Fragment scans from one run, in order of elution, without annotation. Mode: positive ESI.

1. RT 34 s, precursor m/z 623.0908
289.970 = 7
331.983 = 10
351.993 = 7
394.006 = 22
414.016 = 13
416.011 = 12
456.029 = 18
458.026 = 6
476.038 = 21
478.032 = 34
540.056 = 84
541.062 = 9
558.068 = 30
623.090 = 100

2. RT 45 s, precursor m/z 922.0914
286.903 = 5
325.077 = 5
340.123 = 5
345.089 = 7
386.073 = 5
445.041 = 7
447.039 = 5
462.058 = 11
478.986 = 5
629.934 = 5
691.005 = 8
706.014 = 5
922.101 = 100

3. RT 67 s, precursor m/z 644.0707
122.935 = 19
158.980 = 14
164.935 = 6
180.914 = 5
190.932 = 8
226.970 = 14
232.928 = 15
242.949 = 20
258.929 = 7
300.919 = 8
368.912 = 6
374.872 = 7
436.915 = 4
644.074 = 100

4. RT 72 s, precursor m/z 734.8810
106.961 = 12
122.936 = 28
174.954 = 15
190.930 = 15
226.973 = 15
242.948 = 100
244.946 = 7
258.924 = 70
260.920 = 9
274.898 = 8
326.914 = 8
378.936 = 17
394.913 = 13
446.929 = 11

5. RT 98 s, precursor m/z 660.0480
110.083 = 4
159.096 = 4
187.091 = 6
189.111 = 100
190.111 = 13
191.090 = 4
191.112 = 4
242.188 = 4
317.182 = 10
319.156 = 5
335.037 = 4
364.249 = 3
479.100 = 7
562.338 = 4

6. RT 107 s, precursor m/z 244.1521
95.072 = 13
112.064 = 10
127.102 = 19
130.067 = 12
141.082 = 91
142.087 = 14
154.092 = 14
167.108 = 11
170.091 = 28
174.117 = 12
187.128 = 28
197.153 = 10
225.150 = 100
226.151 = 24

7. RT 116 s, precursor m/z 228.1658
98.069 = 26
99.075 = 21
127.064 = 7
139.070 = 7
141.084 = 17
141.118 = 89
142.121 = 27
169.080 = 7
169.117 = 100
170.117 = 25
184.979 = 14
202.989 = 9
211.154 = 11
212.973 = 14

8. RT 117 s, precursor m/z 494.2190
102.067 = 20
126.073 = 24
157.076 = 67
163.092 = 60
171.098 = 24
175.091 = 77
187.093 = 82
189.112 = 100
203.092 = 54
217.106 = 57
242.102 = 25
260.118 = 48
268.127 = 23
278.129 = 41

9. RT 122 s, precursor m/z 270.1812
98.070 = 5
120.094 = 5
137.124 = 4
141.084 = 15
164.140 = 8
165.121 = 25
182.148 = 6
183.134 = 35
210.148 = 31
211.133 = 100
212.136 = 15
213.138 = 3
236.129 = 3
253.155 = 5

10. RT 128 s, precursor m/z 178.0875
96.056 = 51
96.075 = 9
97.039 = 58
97.085 = 6
107.074 = 5
114.038 = 5
114.069 = 100
115.067 = 11
119.072 = 5
129.000 = 5
131.903 = 5
134.088 = 46
134.130 = 7
137.002 = 5

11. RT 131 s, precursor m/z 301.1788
97.086 = 6
126.100 = 4
127.101 = 100
141.117 = 17
147.093 = 4
155.099 = 59
156.103 = 7
158.111 = 8
169.120 = 17
187.127 = 6
199.135 = 5
226.144 = 6
244.159 = 32
245.166 = 6

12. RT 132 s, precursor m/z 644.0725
111.063 = 10
112.064 = 100
163.101 = 7
314.290 = 8
324.099 = 68
337.110 = 7
346.082 = 12
358.749 = 10
396.159 = 7
421.768 = 8
495.079 = 8
516.317 = 8
547.332 = 9
642.315 = 7

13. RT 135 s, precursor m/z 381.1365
95.039 = 20
110.085 = 22
117.088 = 20
211.044 = 23
219.073 = 100
220.071 = 19
242.108 = 18
251.090 = 17
253.203 = 18
286.180 = 28
304.206 = 18
335.092 = 16
336.688 = 16
364.132 = 17

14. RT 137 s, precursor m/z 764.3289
102.068 = 10
148.077 = 100
195.095 = 10
213.112 = 19
231.125 = 30
241.109 = 59
259.121 = 33
260.130 = 9
301.183 = 7
352.155 = 9
370.167 = 10
388.180 = 33
406.194 = 60
407.204 = 19

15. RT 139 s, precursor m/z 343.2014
95.072 = 23
115.099 = 38
152.076 = 15
166.076 = 20
181.116 = 39
182.120 = 15
189.114 = 24
195.117 = 16
209.116 = 100
215.138 = 16
251.146 = 30
284.157 = 16
286.181 = 39
326.192 = 17

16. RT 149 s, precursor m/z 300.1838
127.101 = 24
129.120 = 9
130.063 = 22
147.094 = 11
155.098 = 23
169.152 = 10
185.049 = 9
203.126 = 100
213.111 = 10
228.172 = 9
244.162 = 11
245.143 = 17
258.171 = 10
277.074 = 8

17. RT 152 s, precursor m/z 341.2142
102.067 = 10
115.106 = 11
126.072 = 23
129.120 = 11
130.063 = 14
146.081 = 9
147.094 = 60
169.080 = 10
195.135 = 11
199.131 = 15
227.130 = 12
244.159 = 100
245.164 = 15
270.193 = 8

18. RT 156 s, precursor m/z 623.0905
269.969 = 6
289.978 = 7
331.993 = 13
352.001 = 8
394.017 = 21
414.026 = 15
416.023 = 14
456.042 = 20
458.037 = 7
476.050 = 23
478.047 = 41
540.070 = 100
541.074 = 11
558.083 = 35

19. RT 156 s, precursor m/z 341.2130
100.067 = 4
101.082 = 4
129.117 = 6
130.067 = 10
147.094 = 25
159.110 = 4
165.095 = 4
180.098 = 4
189.107 = 5
195.101 = 8
227.129 = 14
244.159 = 100
245.164 = 15
283.173 = 5

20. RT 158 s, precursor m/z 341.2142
98.072 = 8
127.100 = 12
130.066 = 9
147.093 = 35
158.112 = 11
175.135 = 7
184.147 = 4
195.106 = 6
196.099 = 5
211.134 = 5
227.132 = 18
244.159 = 100
245.163 = 13
301.219 = 4

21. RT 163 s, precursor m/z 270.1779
98.037 = 3
98.072 = 4
110.083 = 12
118.082 = 3
129.122 = 3
136.090 = 5
141.082 = 8
165.122 = 8
183.135 = 7
210.148 = 9
211.133 = 100
212.137 = 19
213.111 = 3
222.140 = 3

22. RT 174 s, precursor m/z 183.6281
95.070 = 14
110.085 = 100
114.956 = 6
115.978 = 6
125.974 = 8
137.091 = 8
141.082 = 8
148.980 = 6
156.097 = 26
164.996 = 6
172.127 = 7

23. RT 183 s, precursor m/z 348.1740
127.104 = 8
134.061 = 8
135.046 = 23
152.074 = 100
153.061 = 19
155.104 = 11
156.047 = 11
181.119 = 21
190.921 = 8
209.118 = 20
210.091 = 9
232.998 = 8
249.082 = 19
249.103 = 26

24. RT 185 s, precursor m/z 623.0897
269.970 = 6
289.977 = 6
331.994 = 15
352.004 = 10
394.018 = 23
414.028 = 17
416.022 = 12
456.041 = 23
458.039 = 7
476.051 = 21
478.047 = 37
540.071 = 100
541.073 = 12
558.085 = 34

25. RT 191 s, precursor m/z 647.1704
95.031 = 12
112.064 = 100
127.054 = 8
145.068 = 18
147.097 = 5
163.080 = 14
200.078 = 6
213.041 = 7
274.228 = 5
289.161 = 6
324.103 = 17
453.233 = 5
575.132 = 6
644.099 = 9

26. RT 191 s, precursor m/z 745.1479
112.063 = 100
113.068 = 11
147.091 = 4
163.075 = 7
263.164 = 4
324.100 = 54
325.141 = 11
346.087 = 6
477.753 = 4
502.155 = 5
622.132 = 5
645.379 = 5
647.170 = 6
648.209 = 8

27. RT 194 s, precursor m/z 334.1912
105.047 = 12
114.105 = 19
129.116 = 8
130.065 = 7
142.059 = 9
148.080 = 21
149.075 = 24
153.087 = 8
159.093 = 13
159.131 = 100
160.139 = 10
197.115 = 9
211.145 = 8
245.104 = 7

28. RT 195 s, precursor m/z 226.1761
102.077 = 5
112.089 = 12
125.085 = 100
153.085 = 12
154.094 = 28
164.043 = 8
181.157 = 15
182.046 = 4
183.005 = 6
184.126 = 4
184.970 = 5
202.987 = 8
209.154 = 80
210.160 = 17

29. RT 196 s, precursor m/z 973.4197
97.041 = 7
127.054 = 24
145.066 = 57
146.072 = 7
147.068 = 6
163.080 = 65
289.123 = 16
324.102 = 13
325.153 = 100
325.212 = 7
326.152 = 21
328.169 = 7
346.083 = 14
647.190 = 8

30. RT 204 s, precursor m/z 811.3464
127.054 = 11
128.058 = 5
145.068 = 100
163.080 = 83
164.085 = 7
165.094 = 4
178.094 = 6
188.116 = 5
289.122 = 28
325.153 = 62
326.152 = 6
411.204 = 5
622.104 = 6
673.394 = 5

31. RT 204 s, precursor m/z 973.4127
109.045 = 4
127.056 = 5
145.067 = 60
146.069 = 8
152.075 = 5
163.080 = 70
164.080 = 8
226.176 = 6
290.129 = 6
325.152 = 100
326.154 = 9
327.159 = 6
535.253 = 6
736.345 = 4

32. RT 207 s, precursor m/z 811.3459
97.040 = 9
127.052 = 23
145.067 = 88
146.071 = 17
163.079 = 100
164.081 = 16
241.104 = 7
242.110 = 8
259.126 = 18
289.127 = 8
325.153 = 50
326.160 = 8
352.156 = 8
622.105 = 7

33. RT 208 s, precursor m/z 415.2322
116.085 = 69
127.099 = 61
154.078 = 60
155.096 = 43
158.112 = 100
167.102 = 37
171.097 = 40
175.139 = 87
189.111 = 64
190.110 = 34
195.102 = 71
227.131 = 51
244.161 = 78
245.140 = 41

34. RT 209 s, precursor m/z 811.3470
97.041 = 11
127.056 = 22
145.066 = 100
146.068 = 11
163.080 = 100
253.102 = 7
259.122 = 17
271.112 = 9
289.123 = 10
325.152 = 70
326.145 = 14
418.181 = 6
573.206 = 9
677.197 = 8

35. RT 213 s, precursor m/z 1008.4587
97.041 = 7
122.044 = 5
145.066 = 53
163.079 = 53
247.120 = 5
289.140 = 7
325.151 = 100
326.154 = 15
487.211 = 6
488.230 = 5
496.281 = 5
531.193 = 6
628.381 = 5
705.308 = 5

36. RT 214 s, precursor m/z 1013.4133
163.083 = 43
181.091 = 26
191.095 = 27
286.124 = 29
289.129 = 52
309.078 = 30
321.170 = 24
325.156 = 100
327.160 = 42
633.241 = 34
767.424 = 35
813.770 = 25
975.229 = 27
1010.411 = 32

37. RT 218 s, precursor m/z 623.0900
289.978 = 8
331.995 = 10
352.004 = 9
374.010 = 5
394.019 = 22
414.025 = 14
416.024 = 13
456.043 = 22
458.040 = 7
476.051 = 22
478.047 = 38
540.072 = 100
541.075 = 12
558.084 = 34

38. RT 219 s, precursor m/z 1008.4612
145.064 = 29
146.070 = 5
152.077 = 7
163.079 = 20
210.083 = 4
243.056 = 4
289.123 = 5
299.077 = 5
325.152 = 100
326.163 = 10
394.181 = 4
402.145 = 5
461.268 = 5
719.245 = 5

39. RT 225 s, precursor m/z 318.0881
108.057 = 13
122.076 = 100
123.077 = 11
125.063 = 99
127.052 = 12
138.071 = 24
166.069 = 85
166.096 = 18
167.069 = 23
175.143 = 14
183.138 = 25
183.941 = 10
184.084 = 52
203.091 = 9

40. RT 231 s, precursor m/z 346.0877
127.101 = 11
135.044 = 6
136.053 = 6
136.093 = 5
152.076 = 100
153.057 = 22
153.080 = 10
185.112 = 7
187.125 = 8
203.075 = 5
209.150 = 6
249.084 = 8
268.160 = 6
332.057 = 6

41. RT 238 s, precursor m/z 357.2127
127.099 = 36
143.098 = 21
155.096 = 14
164.105 = 12
171.095 = 32
178.108 = 10
181.123 = 11
183.097 = 9
187.129 = 100
209.114 = 9
215.124 = 13
244.157 = 14
251.139 = 10
286.182 = 34

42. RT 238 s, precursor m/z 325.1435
96.021 = 9
112.063 = 10
127.103 = 24
136.055 = 61
137.050 = 8
138.066 = 10
155.102 = 10
165.015 = 39
165.115 = 8
173.115 = 13
179.069 = 100
211.139 = 9
227.092 = 55
228.097 = 15

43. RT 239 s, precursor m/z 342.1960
112.099 = 8
116.085 = 10
127.103 = 13
132.116 = 8
151.108 = 8
166.968 = 7
179.064 = 21
187.085 = 7
209.117 = 12
227.089 = 15
242.008 = 8
244.163 = 8
245.142 = 100
266.952 = 8

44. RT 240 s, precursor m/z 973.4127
127.051 = 6
138.072 = 5
145.067 = 32
146.070 = 10
163.079 = 85
164.079 = 6
181.092 = 6
208.024 = 4
259.016 = 5
289.127 = 6
325.092 = 6
325.150 = 100
326.159 = 15
327.158 = 6

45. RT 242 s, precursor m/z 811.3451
97.038 = 8
101.037 = 7
127.055 = 31
145.069 = 100
146.070 = 11
163.079 = 57
186.041 = 14
189.145 = 18
235.079 = 7
289.132 = 9
325.148 = 57
326.156 = 7
622.108 = 49
623.114 = 9

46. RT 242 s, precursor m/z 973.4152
127.054 = 24
145.067 = 83
146.069 = 6
163.079 = 86
181.093 = 6
186.042 = 8
289.129 = 5
301.039 = 8
325.151 = 100
326.161 = 17
451.195 = 6
488.238 = 5
920.453 = 6
926.022 = 5

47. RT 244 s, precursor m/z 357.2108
110.085 = 11
127.105 = 31
140.043 = 5
143.101 = 46
155.103 = 8
170.089 = 6
171.096 = 22
172.099 = 6
187.131 = 100
209.110 = 6
244.160 = 47
249.161 = 5
269.172 = 6
349.106 = 6

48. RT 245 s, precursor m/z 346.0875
110.050 = 13
129.084 = 6
141.010 = 8
150.070 = 12
151.071 = 7
152.075 = 100
153.072 = 17
155.112 = 7
170.064 = 7
187.127 = 14
195.103 = 7
196.082 = 27
249.072 = 8
313.195 = 7

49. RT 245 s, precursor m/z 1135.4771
127.051 = 6
145.069 = 18
146.067 = 4
163.080 = 50
165.089 = 5
244.126 = 4
282.065 = 3
289.130 = 7
325.152 = 100
326.153 = 15
396.239 = 3
487.217 = 10
488.229 = 3
771.640 = 3

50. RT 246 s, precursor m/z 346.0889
98.070 = 7
112.058 = 7
133.071 = 8
135.046 = 22
150.075 = 11
152.074 = 100
164.077 = 8
165.074 = 7
168.086 = 16
169.119 = 8
187.133 = 15
196.083 = 32
214.097 = 11
249.082 = 9

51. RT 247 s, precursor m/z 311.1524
96.060 = 11
100.118 = 7
107.064 = 7
108.091 = 7
119.064 = 17
129.119 = 8
136.092 = 100
137.095 = 11
148.075 = 11
152.086 = 6
194.141 = 6
209.136 = 7
245.154 = 6
309.203 = 6

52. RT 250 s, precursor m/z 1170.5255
128.059 = 2
129.121 = 2
145.065 = 19
163.081 = 28
164.087 = 2
289.128 = 6
307.144 = 3
325.153 = 100
326.163 = 10
327.162 = 4
487.228 = 14
488.229 = 7
649.299 = 4

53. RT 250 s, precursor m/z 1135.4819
127.047 = 3
145.068 = 33
146.072 = 5
163.078 = 41
164.100 = 3
181.088 = 3
187.085 = 3
289.135 = 7
325.151 = 100
326.153 = 14
470.228 = 3
472.277 = 2
487.228 = 11
488.217 = 3

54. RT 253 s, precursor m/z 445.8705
152.074 = 36
153.060 = 15
190.982 = 13
234.935 = 16
249.905 = 56
250.906 = 9
252.942 = 10
265.917 = 24
267.915 = 51
268.928 = 22
270.966 = 18
285.930 = 100
347.898 = 18
365.910 = 13

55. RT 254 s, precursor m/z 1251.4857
145.064 = 19
163.081 = 35
196.983 = 5
289.124 = 11
290.129 = 6
325.154 = 100
326.152 = 19
368.058 = 4
467.852 = 7
472.275 = 6
487.228 = 24
565.858 = 5
649.297 = 7
664.856 = 8

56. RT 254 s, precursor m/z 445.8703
152.074 = 17
153.058 = 20
234.934 = 17
249.906 = 31
258.173 = 8
267.920 = 25
268.923 = 10
270.119 = 7
270.922 = 8
285.930 = 100
286.939 = 11
347.894 = 18
350.928 = 9
365.901 = 8

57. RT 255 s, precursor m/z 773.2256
98.996 = 9
145.065 = 15
163.076 = 23
163.127 = 5
196.986 = 43
261.071 = 21
280.217 = 6
324.798 = 6
325.153 = 100
326.155 = 13
379.204 = 9
432.813 = 6
487.219 = 14
488.237 = 6

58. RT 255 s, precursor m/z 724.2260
98.997 = 6
145.069 = 18
163.080 = 16
196.981 = 6
261.068 = 7
284.690 = 6
325.152 = 18
332.921 = 26
350.937 = 100
368.951 = 12
430.915 = 96
448.935 = 6
487.224 = 7
528.896 = 4

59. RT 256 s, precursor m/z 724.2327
136.958 = 3
145.064 = 3
163.083 = 6
234.937 = 3
261.073 = 3
270.963 = 6
325.155 = 13
326.161 = 4
332.925 = 27
350.937 = 82
351.945 = 4
430.916 = 100
448.925 = 10
487.214 = 3

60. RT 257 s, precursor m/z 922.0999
98.997 = 65
145.069 = 48
163.084 = 46
181.083 = 18
196.987 = 54
261.073 = 27
325.152 = 90
326.159 = 21
332.928 = 30
350.938 = 48
430.916 = 100
487.234 = 31
488.237 = 16
649.285 = 25

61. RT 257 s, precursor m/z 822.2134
98.995 = 9
163.080 = 7
196.985 = 43
325.152 = 100
326.163 = 12
332.929 = 14
350.939 = 47
352.953 = 6
430.917 = 92
431.081 = 7
448.923 = 17
487.227 = 26
528.907 = 13
649.308 = 9

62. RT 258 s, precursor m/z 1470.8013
98.998 = 8
196.984 = 63
294.975 = 81
296.975 = 4
392.963 = 100
394.957 = 4
490.953 = 87
588.944 = 68
590.942 = 7
686.932 = 36
784.918 = 34
882.927 = 11
980.881 = 8
1078.894 = 9

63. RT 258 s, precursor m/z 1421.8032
196.984 = 100
198.990 = 7
214.017 = 7
294.972 = 88
392.960 = 71
490.952 = 45
543.872 = 8
588.942 = 55
641.851 = 12
686.942 = 24
694.912 = 10
784.922 = 10
882.917 = 20
980.880 = 14

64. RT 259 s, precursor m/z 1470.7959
196.985 = 100
294.974 = 79
296.984 = 6
392.965 = 87
394.967 = 5
490.951 = 91
492.965 = 9
588.940 = 72
686.923 = 36
688.931 = 5
784.918 = 18
882.906 = 20
980.885 = 6
1176.869 = 5

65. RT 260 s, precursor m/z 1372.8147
98.997 = 7
196.984 = 64
294.974 = 92
296.981 = 8
392.963 = 100
394.966 = 5
490.951 = 98
588.944 = 53
590.935 = 4
686.930 = 21
688.909 = 4
784.926 = 14
882.906 = 12
980.922 = 4

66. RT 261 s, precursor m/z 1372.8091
98.994 = 12
196.986 = 80
294.975 = 70
296.982 = 3
392.962 = 100
394.965 = 4
490.951 = 70
538.724 = 3
588.945 = 46
590.942 = 3
686.932 = 18
784.907 = 8
882.904 = 8
980.876 = 5

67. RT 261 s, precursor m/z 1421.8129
98.999 = 10
196.984 = 100
294.975 = 91
296.973 = 4
392.965 = 49
436.936 = 4
490.954 = 58
588.937 = 52
686.930 = 31
688.949 = 4
784.924 = 25
882.908 = 18
980.910 = 11
1078.899 = 6

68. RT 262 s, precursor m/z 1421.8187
98.998 = 19
196.986 = 100
294.975 = 83
392.964 = 87
490.950 = 62
521.061 = 4
588.936 = 39
686.934 = 31
784.927 = 13
882.899 = 7
980.895 = 12
1078.868 = 7
1080.899 = 5
1274.869 = 4

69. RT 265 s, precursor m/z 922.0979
98.997 = 19
163.078 = 34
196.986 = 31
325.149 = 39
332.930 = 22
350.940 = 100
368.949 = 10
430.914 = 97
462.301 = 8
487.228 = 15
528.893 = 19
678.027 = 9
678.056 = 11
790.074 = 11

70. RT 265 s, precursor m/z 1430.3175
196.985 = 100
294.972 = 61
392.964 = 27
490.949 = 29
507.990 = 14
588.949 = 33
605.968 = 19
610.935 = 10
686.941 = 15
703.952 = 12
784.933 = 13
801.939 = 16
899.949 = 18
997.922 = 11

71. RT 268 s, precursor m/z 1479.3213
196.985 = 100
214.011 = 10
294.973 = 88
311.995 = 13
392.964 = 70
409.985 = 13
414.958 = 13
490.959 = 21
588.939 = 38
686.919 = 23
703.944 = 11
784.923 = 12
899.924 = 11
1095.907 = 13

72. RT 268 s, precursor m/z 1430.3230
98.996 = 18
196.985 = 100
294.973 = 60
392.964 = 63
409.990 = 17
490.945 = 30
507.978 = 15
588.951 = 18
605.966 = 16
686.932 = 17
703.981 = 11
882.926 = 10
980.899 = 11
1095.903 = 11

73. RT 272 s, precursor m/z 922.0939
136.957 = 11
163.075 = 11
196.983 = 15
325.153 = 29
332.916 = 19
350.940 = 84
354.917 = 10
368.955 = 13
430.916 = 100
445.876 = 22
487.222 = 20
528.916 = 10
678.059 = 12
790.078 = 10

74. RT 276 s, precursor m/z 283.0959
111.102 = 11
139.104 = 9
157.110 = 13
157.149 = 6
167.105 = 5
185.115 = 100
186.121 = 9
187.094 = 7
190.989 = 8
211.091 = 6
245.904 = 5
249.903 = 9
253.116 = 6
267.920 = 6

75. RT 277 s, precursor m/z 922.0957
136.954 = 12
163.070 = 9
196.984 = 19
234.934 = 12
289.138 = 11
325.148 = 11
327.218 = 8
332.928 = 28
350.941 = 81
430.917 = 100
445.874 = 9
469.814 = 10
528.909 = 14
533.018 = 8

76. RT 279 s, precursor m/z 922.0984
98.996 = 9
196.989 = 19
234.946 = 12
325.147 = 16
332.939 = 13
350.936 = 60
416.915 = 11
430.911 = 100
445.866 = 14
448.926 = 12
488.239 = 11
533.303 = 9
678.783 = 10
790.095 = 11

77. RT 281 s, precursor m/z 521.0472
129.116 = 5
130.064 = 14
136.062 = 5
165.012 = 22
166.023 = 6
179.072 = 11
180.075 = 7
213.044 = 22
214.036 = 4
227.094 = 100
227.158 = 5
228.096 = 21
292.092 = 5
325.074 = 5

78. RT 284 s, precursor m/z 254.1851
125.086 = 36
155.092 = 5
158.966 = 5
166.155 = 9
167.140 = 82
168.136 = 7
176.986 = 13
183.135 = 5
192.130 = 6
194.153 = 61
195.073 = 4
195.135 = 100
196.136 = 25
220.138 = 9

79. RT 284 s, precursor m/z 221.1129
110.037 = 7
130.079 = 100
131.076 = 9
132.060 = 37
132.093 = 6
149.101 = 9
156.083 = 7
157.099 = 18
158.079 = 54
159.083 = 7
172.973 = 10
185.094 = 19
190.985 = 10
196.955 = 6

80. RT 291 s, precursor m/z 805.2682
116.025 = 16
120.984 = 10
145.071 = 18
163.077 = 11
196.984 = 9
218.971 = 57
261.064 = 20
316.955 = 16
325.153 = 100
326.157 = 12
414.936 = 16
416.910 = 28
416.938 = 24
487.225 = 14

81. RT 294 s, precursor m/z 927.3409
143.095 = 10
145.068 = 63
163.079 = 40
240.959 = 20
242.186 = 7
247.115 = 6
325.152 = 100
326.156 = 15
338.934 = 9
339.080 = 6
436.919 = 9
438.901 = 9
537.320 = 6
678.260 = 9

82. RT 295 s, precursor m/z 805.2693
127.055 = 17
145.065 = 13
163.080 = 41
196.985 = 28
218.974 = 19
261.069 = 38
325.154 = 100
326.159 = 15
416.919 = 15
423.150 = 15
487.226 = 15
509.960 = 10
515.218 = 10
609.869 = 10

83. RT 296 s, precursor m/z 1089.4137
99.000 = 8
145.069 = 18
146.068 = 5
163.079 = 25
164.087 = 6
179.158 = 6
289.132 = 6
325.154 = 100
326.158 = 25
375.141 = 6
410.095 = 5
438.894 = 7
487.235 = 9
597.230 = 5

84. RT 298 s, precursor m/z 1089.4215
130.068 = 4
145.068 = 23
163.078 = 18
182.104 = 3
294.973 = 3
325.154 = 100
326.157 = 13
347.129 = 4
487.221 = 12
581.818 = 3
597.273 = 5
649.298 = 4
666.261 = 3
794.720 = 5

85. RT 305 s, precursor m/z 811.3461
127.055 = 49
129.056 = 6
145.067 = 100
146.072 = 8
163.044 = 6
163.079 = 91
299.103 = 6
314.148 = 6
325.153 = 52
326.159 = 9
327.155 = 10
416.920 = 12
681.988 = 8
760.836 = 6

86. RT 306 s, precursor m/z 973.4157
127.055 = 12
145.067 = 83
145.093 = 8
146.075 = 7
147.074 = 5
163.079 = 62
164.083 = 12
204.119 = 5
289.127 = 15
325.152 = 100
326.148 = 7
571.631 = 6
629.208 = 7
773.269 = 6

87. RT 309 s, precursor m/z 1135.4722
127.053 = 5
145.067 = 20
163.079 = 31
164.079 = 3
247.112 = 4
249.116 = 3
289.134 = 9
325.152 = 100
326.158 = 18
487.225 = 8
488.221 = 3
639.098 = 4
1014.431 = 3
1015.473 = 3

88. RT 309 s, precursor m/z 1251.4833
112.069 = 5
145.066 = 7
163.080 = 23
165.090 = 7
289.124 = 9
295.071 = 5
325.151 = 100
326.159 = 20
327.148 = 7
355.243 = 4
487.224 = 24
488.230 = 7
503.117 = 4
649.301 = 5

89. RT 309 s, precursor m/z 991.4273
145.067 = 44
146.068 = 9
163.079 = 71
164.084 = 7
283.061 = 7
289.128 = 22
299.048 = 9
325.153 = 100
326.152 = 16
327.156 = 14
486.298 = 7
487.231 = 7
697.007 = 7
821.798 = 8

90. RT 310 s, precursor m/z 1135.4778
97.039 = 3
127.056 = 4
145.067 = 23
163.080 = 42
243.057 = 3
261.061 = 4
278.103 = 4
289.119 = 6
325.154 = 100
326.153 = 18
327.179 = 4
451.199 = 3
487.223 = 8
1013.437 = 3

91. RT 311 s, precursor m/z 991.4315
127.057 = 13
145.067 = 46
146.070 = 7
152.076 = 7
163.081 = 100
223.100 = 7
289.138 = 17
325.149 = 79
326.157 = 33
473.094 = 7
520.974 = 6
535.000 = 7
677.257 = 6
726.904 = 6

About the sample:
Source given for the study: Colostethus panamansis
MS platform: maXis
Study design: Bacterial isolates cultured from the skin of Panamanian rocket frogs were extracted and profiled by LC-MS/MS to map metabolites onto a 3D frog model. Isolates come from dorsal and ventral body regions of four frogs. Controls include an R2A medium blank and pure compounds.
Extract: ethyl acetate
Medium: R2A broth
Setting: dorsal skin
Data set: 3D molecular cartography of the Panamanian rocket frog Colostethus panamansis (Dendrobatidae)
